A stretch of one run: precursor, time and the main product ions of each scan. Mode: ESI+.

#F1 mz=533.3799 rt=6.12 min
m/z (Th) & Intensity \\
533.3803 & 100 \\
531.3661 & 75 \\
184.0731 & 27 \\
230.2444 & 9 \\
277.2169 & 7 \\
104.1036 & 4 \\
161.1447 & 4 \\

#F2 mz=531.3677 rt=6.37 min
m/z (Th) & Intensity \\
531.3645 & 100 \\
529.3497 & 10 \\
200.2337 & 7 \\
327.2280 & 3 \\
214.2480 & 3 \\
359.1678 & 2 \\

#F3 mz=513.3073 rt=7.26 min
m/z (Th) & Intensity \\
339.2892 & 100 \\
340.2914 & 17 \\
184.0734 & 11 \\
155.0086 & 11 \\
173.0195 & 6 \\
98.9835 & 5 \\
135.1162 & 5 \\
265.2503 & 4 \\
341.2944 & 4 \\
149.1312 & 3 \\
109.1009 & 3 \\
104.1076 & 3 \\

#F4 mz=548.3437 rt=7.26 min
m/z (Th) & Intensity \\
184.0726 & 100 \\
475.2137 & 19 \\
185.0771 & 12 \\
263.2352 & 11 \\
337.2737 & 11 \\
245.2265 & 10 \\
331.2578 & 8 \\
95.0862 & 8 \\
124.9981 & 7 \\
503.2790 & 6 \\
264.2301 & 6 \\
200.2309 & 5 \\
457.2096 & 5 \\
154.9409 & 5 \\

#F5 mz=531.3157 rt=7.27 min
m/z (Th) & Intensity \\
339.2889 & 100 \\
340.2913 & 39 \\
195.0029 & 32 \\
176.9924 & 16 \\
263.2372 & 11 \\
173.0198 & 7 \\
155.0097 & 6 \\
459.2493 & 6 \\
245.2266 & 6 \\
529.3489 & 5 \\
269.0366 & 5 \\
441.2392 & 5 \\
95.0854 & 5 \\
341.2914 & 4 \\

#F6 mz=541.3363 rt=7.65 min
m/z (Th) & Intensity \\
541.3353 & 100 \\
487.2818 & 28 \\
104.1060 & 9 \\
341.3026 & 7 \\
184.0721 & 4 \\
506.3617 & 4 \\
146.9817 & 4 \\
513.8055 & 3 \\
240.0985 & 2 \\

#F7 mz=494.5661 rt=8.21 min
m/z (Th) & Intensity \\
494.5659 & 100 \\
363.1727 & 28 \\
419.2308 & 12 \\
307.1044 & 10 \\
203.0552 & 9 \\
184.0719 & 6 \\
364.1754 & 6 \\
251.0453 & 5 \\
441.2133 & 4 \\

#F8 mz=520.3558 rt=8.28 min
m/z (Th) & Intensity \\
363.1714 & 100 \\
364.1730 & 64 \\
184.0725 & 39 \\
307.1062 & 30 \\

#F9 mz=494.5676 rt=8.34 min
m/z (Th) & Intensity \\
494.5663 & 100 \\
363.1707 & 24 \\
307.1145 & 11 \\
251.0460 & 7 \\
419.2334 & 6 \\
203.0522 & 5 \\
364.1712 & 4 \\
441.2165 & 4 \\
492.5497 & 3 \\

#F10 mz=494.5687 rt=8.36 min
m/z (Th) & Intensity \\
494.5655 & 100 \\
363.1738 & 20 \\
251.0431 & 7 \\
419.2376 & 7 \\
307.1061 & 6 \\
441.2185 & 5 \\
331.2141 & 4 \\
364.1673 & 4 \\
308.1107 & 3 \\

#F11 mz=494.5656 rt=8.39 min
m/z (Th) & Intensity \\
494.5673 & 100 \\
363.1774 & 10 \\
307.1083 & 6 \\
203.0490 & 5 \\
242.2800 & 3 \\
365.1036 & 3 \\
184.0739 & 3 \\
308.1102 & 3 \\
364.1757 & 3 \\

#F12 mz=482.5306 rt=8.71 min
m/z (Th) & Intensity \\
480.5505 & 100 \\
240.2683 & 97 \\
241.2716 & 25 \\
212.2374 & 22 \\
365.1057 & 17 \\
480.4953 & 7 \\
242.2816 & 6 \\
203.0490 & 6 \\
268.3016 & 5 \\

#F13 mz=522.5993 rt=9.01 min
m/z (Th) & Intensity \\
522.5973 & 100 \\
520.5802 & 12 \\
184.0705 & 7 \\
203.0521 & 6 \\
365.0915 & 5 \\

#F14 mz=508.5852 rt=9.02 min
m/z (Th) & Intensity \\
508.5819 & 100 \\
365.1052 & 6 \\
506.5708 & 6 \\
240.2680 & 5 \\

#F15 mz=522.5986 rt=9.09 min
m/z (Th) & Intensity \\
522.5973 & 100 \\
520.5815 & 11 \\
365.1046 & 10 \\
184.0738 & 8 \\
203.0460 & 7 \\

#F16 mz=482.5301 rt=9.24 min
m/z (Th) & Intensity \\
480.5511 & 100 \\
240.2677 & 72 \\
241.2739 & 13 \\
212.2379 & 12 \\
268.2990 & 9 \\
242.2871 & 3 \\

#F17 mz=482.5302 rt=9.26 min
m/z (Th) & Intensity \\
480.5509 & 100 \\
240.2684 & 61 \\
241.2722 & 13 \\
212.2372 & 10 \\
365.0974 & 5 \\
213.2421 & 5 \\
482.5310 & 4 \\
268.3039 & 4 \\
203.0504 & 3 \\

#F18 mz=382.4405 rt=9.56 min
m/z (Th) & Intensity \\
382.4423 & 100 \\
203.0507 & 12 \\
158.1902 & 3 \\

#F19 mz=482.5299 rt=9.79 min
m/z (Th) & Intensity \\
480.5524 & 100 \\
240.2681 & 60 \\
241.2691 & 10 \\
212.2372 & 10 \\
482.5289 & 7 \\
268.2982 & 5 \\
58.0676 & 3 \\

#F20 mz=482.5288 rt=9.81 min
m/z (Th) & Intensity \\
480.5493 & 100 \\
240.2677 & 66 \\
241.2725 & 13 \\
212.2374 & 9 \\
268.2999 & 7 \\
203.0551 & 4 \\
365.1028 & 3 \\

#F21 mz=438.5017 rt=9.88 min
m/z (Th) & Intensity \\
438.5039 & 100 \\
200.2383 & 6 \\
271.9979 & 5 \\

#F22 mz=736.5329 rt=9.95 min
m/z (Th) & Intensity \\
736.5338 & 100 \\
184.0742 & 2 \\
365.1127 & 1 \\
554.5192 & 1 \\
574.4832 & 1 \\
482.3062 & 1 \\
320.2596 & 1 \\

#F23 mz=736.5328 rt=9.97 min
m/z (Th) & Intensity \\
736.5333 & 100 \\
184.0739 & 10 \\
365.1065 & 6 \\
214.2520 & 3 \\
734.5896 & 3 \\

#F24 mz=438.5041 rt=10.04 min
m/z (Th) & Intensity \\
438.5036 & 100 \\
68.1471 & 5 \\

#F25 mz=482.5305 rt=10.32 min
m/z (Th) & Intensity \\
480.5528 & 100 \\
240.2677 & 92 \\
212.2361 & 16 \\
241.2721 & 12 \\
482.5264 & 9 \\
200.2381 & 7 \\
365.1008 & 4 \\
213.2443 & 4 \\
268.2994 & 4 \\
242.2855 & 3 \\
480.4456 & 3 \\
58.0644 & 3 \\

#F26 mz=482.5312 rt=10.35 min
m/z (Th) & Intensity \\
480.5515 & 100 \\
240.2671 & 62 \\
241.2710 & 17 \\
482.5315 & 11 \\
212.2370 & 9 \\
200.2366 & 6 \\
268.2988 & 3 \\

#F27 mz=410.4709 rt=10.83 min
m/z (Th) & Intensity \\
410.4717 & 100 \\
242.2826 & 6 \\
184.0711 & 5 \\

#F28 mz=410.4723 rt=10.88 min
m/z (Th) & Intensity \\
410.4716 & 100 \\
186.2237 & 4 \\
242.2816 & 4 \\

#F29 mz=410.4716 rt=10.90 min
m/z (Th) & Intensity \\
410.4720 & 100 \\
214.2467 & 3 \\

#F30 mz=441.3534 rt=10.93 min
m/z (Th) & Intensity \\
441.3565 & 100 \\
438.5019 & 9 \\
439.4979 & 5 \\
200.2330 & 5 \\

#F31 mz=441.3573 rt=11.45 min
m/z (Th) & Intensity \\
441.3557 & 100 \\
203.0562 & 10 \\
200.2383 & 6 \\
438.5105 & 4 \\
439.3324 & 3 \\

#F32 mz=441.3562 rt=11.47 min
m/z (Th) & Intensity \\
441.3553 & 100 \\
200.2371 & 12 \\
203.0537 & 9 \\
439.5099 & 4 \\

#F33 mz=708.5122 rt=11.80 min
m/z (Th) & Intensity \\
663.4541 & 100 \\
607.3918 & 96 \\
551.3289 & 89 \\
495.2669 & 62 \\
664.4572 & 47 \\
608.3959 & 45 \\
552.3322 & 36 \\
496.2707 & 15 \\
665.4609 & 10 \\
439.2055 & 10 \\
609.4007 & 8 \\
708.5147 & 8 \\
553.3364 & 7 \\
440.2051 & 3 \\

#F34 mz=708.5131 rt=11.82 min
m/z (Th) & Intensity \\
607.3927 & 100 \\
551.3296 & 92 \\
663.4542 & 87 \\
495.2663 & 68 \\
664.4582 & 45 \\
608.3948 & 44 \\
552.3320 & 36 \\
496.2690 & 20 \\
439.2039 & 9 \\
665.4612 & 8 \\
609.3980 & 7 \\
708.5134 & 7 \\
553.3373 & 6 \\
497.2745 & 3 \\

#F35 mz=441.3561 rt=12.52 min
m/z (Th) & Intensity \\
441.3553 & 100 \\
438.5063 & 17 \\
439.5050 & 9 \\

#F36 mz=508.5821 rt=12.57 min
m/z (Th) & Intensity \\
508.5817 & 100 \\
240.2660 & 4 \\
505.3293 & 3 \\
200.2394 & 3 \\
506.5669 & 3 \\
268.2968 & 2 \\
256.2915 & 2 \\
214.2495 & 2 \\

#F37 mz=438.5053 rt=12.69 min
m/z (Th) & Intensity \\
438.5012 & 100 \\
200.2400 & 18 \\
214.2502 & 11 \\

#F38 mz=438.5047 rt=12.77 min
m/z (Th) & Intensity \\
438.5051 & 100 \\
200.2362 & 14 \\
201.2449 & 8 \\
193.2827 & 7 \\

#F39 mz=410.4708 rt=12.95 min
m/z (Th) & Intensity \\
410.4714 & 100 \\
200.2349 & 4 \\

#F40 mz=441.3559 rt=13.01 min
m/z (Th) & Intensity \\
441.3557 & 100 \\
438.5026 & 99 \\
439.5041 & 42 \\
200.2378 & 5 \\

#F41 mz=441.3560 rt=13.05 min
m/z (Th) & Intensity \\
441.3537 & 100 \\
438.5004 & 58 \\
439.5062 & 37 \\
200.2355 & 3 \\

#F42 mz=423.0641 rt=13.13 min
m/z (Th) & Intensity \\
365.1042 & 100 \\
203.0527 & 46 \\
185.0407 & 15 \\
366.1091 & 15 \\
204.0562 & 4 \\
221.0602 & 4 \\

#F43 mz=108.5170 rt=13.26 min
m/z (Th) & Intensity \\
99.9464 & 100 \\
90.9467 & 60 \\
57.9366 & 53 \\
88.0053 & 39 \\
97.0086 & 31 \\
106.0143 & 30 \\
100.9413 & 21 \\
101.9454 & 19 \\
72.9376 & 14 \\

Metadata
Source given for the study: food metagenome
Acquired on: maXis
Preparation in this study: Standard ethanol extraction of liquid foods; C18 reversed-phase UHPLC on a Bruker maXis Impact, positive polarity data-dependent MS/MS.
Extract: ethanol
Method: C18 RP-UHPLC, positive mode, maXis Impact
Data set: GFOP - Food - Plate8 normalLQ
Repository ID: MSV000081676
